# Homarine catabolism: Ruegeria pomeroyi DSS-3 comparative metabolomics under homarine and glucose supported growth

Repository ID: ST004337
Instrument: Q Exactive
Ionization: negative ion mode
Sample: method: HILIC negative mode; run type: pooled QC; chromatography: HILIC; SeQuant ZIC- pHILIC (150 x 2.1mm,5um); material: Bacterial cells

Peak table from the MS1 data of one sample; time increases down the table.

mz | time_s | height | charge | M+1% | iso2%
147.067 | 281 | 1.8e5 | - | - | -
148.062 | 281 | 6.1e4 | - | - | -
123.901 | 281 | 4.6e4 | - | - | -
85.039 | 281 | 4.0e4 | - | - | -
142.040 | 281 | 3.7e4 | - | - | -
138.066 | 282 | 1.3e5 | - | - | -
202.073 | 282 | 5.7e4 | - | - | -
152.046 | 282 | 4.3e4 | - | - | -
95.060 | 282 | 4.0e4 | - | - | -
160.062 | 282 | 3.7e4 | - | - | -
203.093 | 282 | 3.5e4 | - | - | -
138.030 | 282 | 3.5e4 | - | - | -
146.035 | 283 | 6.2e4 | - | - | -
114.935 | 283 | 3.7e4 | - | - | -
201.078 | 284 | 5.2e4 | - | - | -
227.105 | 284 | 4.4e4 | - | - | -
176.082 | 284 | 3.6e4 | - | - | -
210.931 | 285 | 4.3e4 | - | - | -
216.089 | 287 | 6.8e4 | - | - | -
184.062 | 287 | 6.6e4 | - | - | -
104.042 | 287 | 5.6e4 | - | - | -
174.066 | 287 | 5.5e4 | - | - | -
119.024 | 287 | 5.2e4 | - | - | -
100.003 | 287 | 4.4e4 | - | - | -
120.019 | 287 | 4.1e4 | - | - | -
191.057 | 287 | 3.9e4 | - | - | -
121.051 | 288 | 3.0e5 | - | - | -
157.051 | 288 | 1.8e5 | - | - | -
122.035 | 288 | 1.7e5 | - | - | -
96.984 | 288 | 1.5e5 | - | - | -
95.024 | 288 | 1.3e5 | - | - | -
187.062 | 288 | 8.5e4 | - | - | -
135.055 | 288 | 7.2e4 | - | - | -
158.072 | 288 | 6.7e4 | - | - | -
174.078 | 288 | 6.6e4 | - | - | -
94.029 | 288 | 5.5e4 | - | - | -
133.059 | 288 | 5.0e4 | - | - | -
160.051 | 288 | 5.0e4 | - | - | -
164.082 | 288 | 4.2e4 | - | - | -
78.918 | 288 | 3.5e4 | - | - | -
66.009 | 289 | 1.7e5 | - | - | -
165.077 | 289 | 6.0e4 | - | - | -
332.884 | 289 | 4.3e4 | - | - | -
339.200 | 291 | 3.4e4 | - | - | -
61.017 | 292 | 1.5e5 | - | - | -
311.902 | 292 | 4.5e4 | - | - | -
61.003 | 292 | 4.2e4 | - | - | -
61.010 | 292 | 3.7e4 | - | - | -
370.869 | 293 | 4.6e4 | - | - | -
195.905 | 294 | 3.3e4 | - | - | -
134.972 | 295 | 5.1e4 | - | - | -
266.090 | 295 | 4.3e4 | - | - | -
61.036 | 296 | 8.9e4 | - | - | -
171.102 | 296 | 3.9e4 | - | - | -
135.050 | 297 | 5.8e4 | - | - | -
238.128 | 298 | 5.7e4 | - | - | -
61.027 | 298 | 4.6e4 | - | - | -
87.008 | 298 | 4.0e4 | - | - | -
61.005 | 299 | 4.0e4 | - | - | -
174.961 | 299 | 3.8e4 | - | - | -
97.039 | 301 | 1.1e5 | - | - | -
213.088 | 301 | 4.7e4 | - | - | -
121.003 | 301 | 4.1e4 | - | - | -
115.039 | 301 | 4.0e4 | - | - | -
128.009 | 302 | 5.9e4 | - | - | -
123.901 | 302 | 3.8e4 | - | - | -
129.060 | 302 | 3.4e4 | - | - | -
61.017 | 304 | 1.4e5 | - | - | -
226.949 | 305 | 5.0e4 | - | - | -
248.080 | 305 | 4.9e4 | - | - | -
146.054 | 305 | 4.1e4 | - | - | -
108.019 | 306 | 1.5e5 | - | - | -
123.067 | 306 | 9.1e4 | - | - | -
168.049 | 306 | 6.5e4 | - | - | -
126.030 | 306 | 5.8e4 | - | - | -
336.899 | 306 | 5.6e4 | - | - | -
112.014 | 306 | 4.8e4 | - | - | -
148.062 | 306 | 4.7e4 | - | - | -
134.059 | 306 | 4.7e4 | - | - | -
110.024 | 306 | 3.8e4 | - | - | -
111.055 | 307 | 1.7e5 | - | - | -
162.078 | 307 | 1.1e5 | - | - | -
140.046 | 307 | 5.3e4 | - | - | -
204.089 | 307 | 4.5e4 | - | - | -
114.935 | 307 | 3.6e4 | - | - | -
171.102 | 307 | 3.4e4 | - | - | -
109.051 | 308 | 5.4e4 | - | - | -
241.217 | 308 | 3.7e4 | - | - | -
144.056 | 309 | 1.8e5 | - | - | -
96.055 | 309 | 1.6e5 | - | - | -
87.044 | 309 | 1.4e5 | - | - | -
198.078 | 309 | 1.2e5 | - | - | -
161.082 | 309 | 1.1e5 | - | - | -
87.019 | 309 | 3.9e4 | - | - | -
237.089 | 309 | 3.4e4 | - | - | -
157.051 | 310 | 2.8e5 | - | - | -
90.009 | 310 | 1.8e5 | - | - | -
146.071 | 310 | 1.7e5 | - | - | -
116.024 | 310 | 1.4e5 | - | - | -
213.089 | 310 | 1.2e5 | - | - | -
146.035 | 310 | 1.1e5 | - | - | -
225.089 | 310 | 1.0e5 | - | - | -
184.062 | 310 | 9.8e4 | - | - | -
96.008 | 310 | 8.9e4 | - | - | -
61.002 | 310 | 8.5e4 | - | - | -
142.040 | 310 | 7.9e4 | - | - | -
158.072 | 310 | 7.7e4 | - | - | -
135.030 | 310 | 7.7e4 | - | - | -
164.046 | 310 | 7.7e4 | - | - | -
133.059 | 310 | 7.7e4 | - | - | -
164.082 | 310 | 6.0e4 | - | - | -
203.093 | 310 | 5.9e4 | - | - | -
191.057 | 310 | 5.7e4 | - | - | -
132.019 | 310 | 5.4e4 | - | - | -
117.018 | 310 | 5.1e4 | - | - | -
188.057 | 310 | 5.1e4 | - | - | -
199.073 | 310 | 5.1e4 | - | - | -
230.105 | 310 | 4.5e4 | - | - | -
239.105 | 310 | 4.2e4 | - | - | -
137.046 | 310 | 4.2e4 | - | - | -
174.067 | 310 | 4.1e4 | - | - | -
119.035 | 310 | 3.9e4 | - | - | -
85.998 | 311 | 3.8e4 | - | - | -
89.023 | 312 | 1.2e5 | - | - | -
95.975 | 312 | 8.3e4 | - | - | -
139.050 | 312 | 3.6e4 | - | - | -
123.831 | 312 | 3.4e4 | - | - | -
61.016 | 313 | 1.5e5 | - | - | -
79.956 | 313 | 4.1e4 | - | - | -
136.936 | 314 | 3.5e4 | - | - | -
214.081 | 315 | 8.1e4 | - | - | -
121.003 | 315 | 5.1e4 | - | - | -
61.026 | 315 | 5.0e4 | - | - | -
84.044 | 315 | 3.4e4 | - | - | -
95.983 | 315 | 4.4e4 | - | - | -
61.027 | 316 | 3.7e4 | - | - | -
176.082 | 316 | 3.5e4 | - | - | -
100.003 | 316 | 3.4e4 | - | - | -
66.009 | 317 | 2.3e5 | - | - | -
138.066 | 317 | 2.2e5 | - | - | -
99.019 | 317 | 1.9e5 | - | - | -
93.008 | 317 | 1.7e5 | - | - | -
172.062 | 317 | 1.6e5 | - | - | -
69.008 | 317 | 1.3e5 | - | - | -
76.987 | 317 | 1.3e5 | - | - | -
161.046 | 317 | 1.3e5 | - | - | -
158.046 | 317 | 7.7e4 | - | - | -
160.051 | 317 | 7.6e4 | - | - | -
135.030 | 317 | 7.1e4 | - | - | -
213.089 | 317 | 6.8e4 | - | - | -
85.039 | 317 | 4.8e4 | - | - | -
118.004 | 317 | 3.6e4 | - | - | -
108.995 | 319 | 1.0e5 | - | - | -
61.036 | 319 | 9.7e4 | - | - | -
76.011 | 319 | 5.7e4 | - | - | -
110.024 | 319 | 4.8e4 | - | - | -
135.970 | 320 | 4.6e4 | - | - | -
117.091 | 320 | 4.0e4 | - | - | -
164.071 | 321 | 1.1e5 | - | - | -
366.035 | 321 | 3.3e4 | - | - | -
61.017 | 322 | 1.8e5 | - | - | -
150.030 | 322 | 6.6e4 | - | - | -
248.080 | 322 | 5.7e4 | - | - | -
142.040 | 322 | 4.8e4 | - | - | -
213.089 | 324 | 6.0e4 | - | - | -
140.045 | 324 | 4.2e4 | - | - | -
238.128 | 326 | 5.8e4 | - | - | -
171.102 | 326 | 4.5e4 | - | - | -
78.918 | 326 | 4.5e4 | - | - | -
126.030 | 326 | 4.3e4 | - | - | -
123.785 | 326 | 3.6e4 | - | - | -
115.003 | 326 | 3.5e4 | - | - | -
195.905 | 326 | 3.3e4 | - | - | -
117.928 | 327 | 4.1e4 | - | - | -
206.046 | 327 | 3.6e4 | - | - | -
89.013 | 328 | 7.3e4 | - | - | -
204.089 | 328 | 4.2e4 | - | - | -
183.067 | 329 | 6.7e4 | - | - | -
108.038 | 329 | 5.9e4 | - | - | -
201.077 | 329 | 4.3e4 | - | - | -
109.051 | 330 | 5.7e4 | - | - | -
226.940 | 330 | 5.2e4 | - | - | -
137.046 | 330 | 4.2e4 | - | - | -
128.009 | 331 | 5.3e4 | - | - | -
234.921 | 333 | 5.7e4 | - | - | -
87.008 | 334 | 4.5e4 | - | - | -
61.016 | 334 | 1.6e5 | - | - | -
123.831 | 334 | 3.4e4 | - | - | -
94.040 | 335 | 5.1e4 | - | - | -
136.936 | 336 | 4.8e4 | - | - | -
325.184 | 337 | 6.1e4 | - | - | -
206.162 | 337 | 3.9e4 | - | - | -
114.019 | 338 | 9.8e4 | - | - | -
474.286 | 338 | 5.2e4 | - | - | -
115.039 | 338 | 3.6e4 | - | - | -
235.121 | 339 | 1.7e5 | - | - | -
286.912 | 339 | 4.7e4 | - | - | -
169.051 | 340 | 3.6e4 | - | - | -
116.034 | 341 | 4.5e4 | - | - | -
126.904 | 341 | 3.3e4 | - | - | -
